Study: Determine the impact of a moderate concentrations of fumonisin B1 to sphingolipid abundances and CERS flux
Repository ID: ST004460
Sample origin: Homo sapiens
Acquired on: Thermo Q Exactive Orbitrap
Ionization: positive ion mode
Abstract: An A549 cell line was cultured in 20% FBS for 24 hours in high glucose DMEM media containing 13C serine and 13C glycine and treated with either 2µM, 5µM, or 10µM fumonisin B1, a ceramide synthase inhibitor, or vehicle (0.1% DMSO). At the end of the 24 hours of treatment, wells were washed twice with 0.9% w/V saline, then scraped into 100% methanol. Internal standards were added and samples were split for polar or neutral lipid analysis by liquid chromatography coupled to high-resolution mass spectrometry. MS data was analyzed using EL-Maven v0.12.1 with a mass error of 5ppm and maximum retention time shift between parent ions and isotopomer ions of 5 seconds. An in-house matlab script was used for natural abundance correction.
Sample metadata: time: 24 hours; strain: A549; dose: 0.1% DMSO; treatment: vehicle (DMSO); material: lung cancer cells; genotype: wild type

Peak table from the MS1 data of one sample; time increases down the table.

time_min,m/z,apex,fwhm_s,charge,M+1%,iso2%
7.17,331.331,4.7e5,6,1,16,-
7.17,258.279,3.7e5,7,1,16,-
7.17,463.131,2.5e5,5,1,29,22
7.17,480.158,2.5e5,5,1,29,20
7.18,614.484,3.5e5,6,1,30,-
7.19,469.387,2.0e5,5,1,19,-
7.20,228.232,2.4e5,8,1,14,-
7.21,372.160,5.0e5,5,1,24,-
7.22,390.170,1.3e6,5,1,26,3
7.22,412.152,2.0e5,5,1,24,-
7.24,570.458,3.9e5,6,1,28,-
7.25,380.337,1.4e6,5,-,-,-
7.25,381.337,6.3e5,7,1,23,-
7.25,363.311,4.0e5,5,1,22,-
7.25,399.358,2.6e5,5,1,22,-
7.26,398.363,3.6e5,7,1,24,16
7.26,351.172,2.1e5,5,1,28,-
7.26,385.293,1.7e5,5,1,23,-
7.26,367.146,1.5e5,5,1,23,-
7.27,570.356,3.0e5,5,1,33,-
7.30,360.362,2.4e5,7,1,31,-
7.30,416.337,2.1e5,7,1,28,-
7.30,333.300,1.5e5,47,-,-,-
7.31,320.171,1.8e6,262,-,-,-
7.31,526.432,4.7e5,6,1,29,-
7.31,318.184,1.5e5,5,-,-,-
7.32,353.130,1.6e6,6,1,23,7
7.32,518.322,1.2e6,6,1,26,4
7.32,646.368,7.4e5,4,1,50,11
7.32,651.324,6.4e5,5,1,52,14
7.32,297.164,2.5e5,4,1,24,-
7.32,346.217,1.5e5,6,1,32,-
7.33,360.232,3.4e5,5,1,26,-
7.33,601.335,1.9e5,5,1,33,-
7.34,356.262,2.2e5,6,1,33,-
7.35,346.274,3.0e5,5,1,32,-
7.36,336.311,1.9e6,5,1,19,-
7.36,319.284,1.2e6,5,1,18,-
7.36,529.325,3.0e5,5,1,31,-
7.36,400.379,2.7e5,6,1,32,-
7.36,327.326,1.7e5,5,1,29,-
7.37,522.356,9.7e5,6,1,27,4
7.37,341.266,3.9e5,5,1,19,-
7.37,346.180,3.5e5,5,1,21,-
7.37,365.341,3.4e5,5,1,26,-
7.37,546.356,2.3e5,5,1,33,-
7.37,526.314,1.7e5,5,1,28,100
7.37,400.342,1.6e5,8,1,35,-
7.38,383.352,6.7e5,5,1,28,-
7.38,405.334,3.6e5,6,1,30,-
7.38,242.284,1.9e5,6,1,18,-
7.39,289.274,1.8e5,24,-,-,-
7.40,336.326,7.7e5,6,1,23,-
7.40,482.406,5.0e5,6,1,20,-
7.40,348.196,1.7e5,5,1,24,-
7.40,397.368,1.6e5,6,1,27,-
7.41,454.293,4.5e5,5,1,19,16
7.41,376.319,2.1e5,5,1,17,-
7.41,321.206,2.0e5,4,1,18,-
7.45,480.309,6.0e5,5,1,25,9
7.45,504.309,2.3e5,5,1,31,-
7.46,350.327,2.0e5,24,-,-,-
7.47,292.285,1.4e6,5,1,16,-
7.47,297.240,7.0e5,5,1,15,-
7.50,492.324,1.7e6,5,1,30,4
7.50,475.298,7.8e5,5,1,28,4
7.50,438.379,4.0e5,6,-,-,-
7.50,497.280,2.0e5,5,1,29,-
7.51,283.263,3.5e5,16,1,19,-
7.51,299.258,2.7e5,20,1,19,-
7.52,329.190,3.8e5,5,1,26,-
7.52,352.321,8.2e5,6,1,23,-
7.52,374.303,1.6e5,6,1,25,-
7.54,544.338,5.5e5,5,1,26,4
7.54,253.214,3.5e5,5,1,16,-
7.55,515.388,6.6e5,5,1,29,4
7.55,306.300,1.7e5,21,-,-,-
7.57,379.238,7.3e5,5,1,25,-
7.57,250.086,2.1e5,5,1,20,-
7.57,303.232,1.9e5,6,1,18,-
7.58,255.232,5.4e5,5,1,18,-
7.58,453.394,2.0e5,9,1,29,-
7.59,394.353,2.1e5,17,1,16,-
7.62,480.309,1.2e6,5,1,26,10
7.62,504.309,1.9e5,5,1,26,-
7.62,269.190,1.8e5,7,1,19,-
7.63,502.291,1.8e5,6,1,22,-
7.64,420.332,1.2e6,5,1,23,3
7.64,473.341,5.0e5,5,1,21,-
7.64,321.174,2.6e5,214,-,-,-
7.64,425.288,1.8e5,4,1,22,-
7.66,313.159,1.7e5,5,1,25,-
7.68,269.248,6.4e5,5,1,18,-
7.68,456.405,3.8e5,7,1,27,-
7.69,485.290,4.4e5,4,1,28,-
7.69,325.159,2.5e5,5,1,30,-
7.69,439.378,1.9e5,7,1,24,-
7.70,502.317,1.3e6,5,1,30,4
7.70,602.372,2.7e5,5,1,29,-
7.71,620.382,4.8e5,5,1,27,6
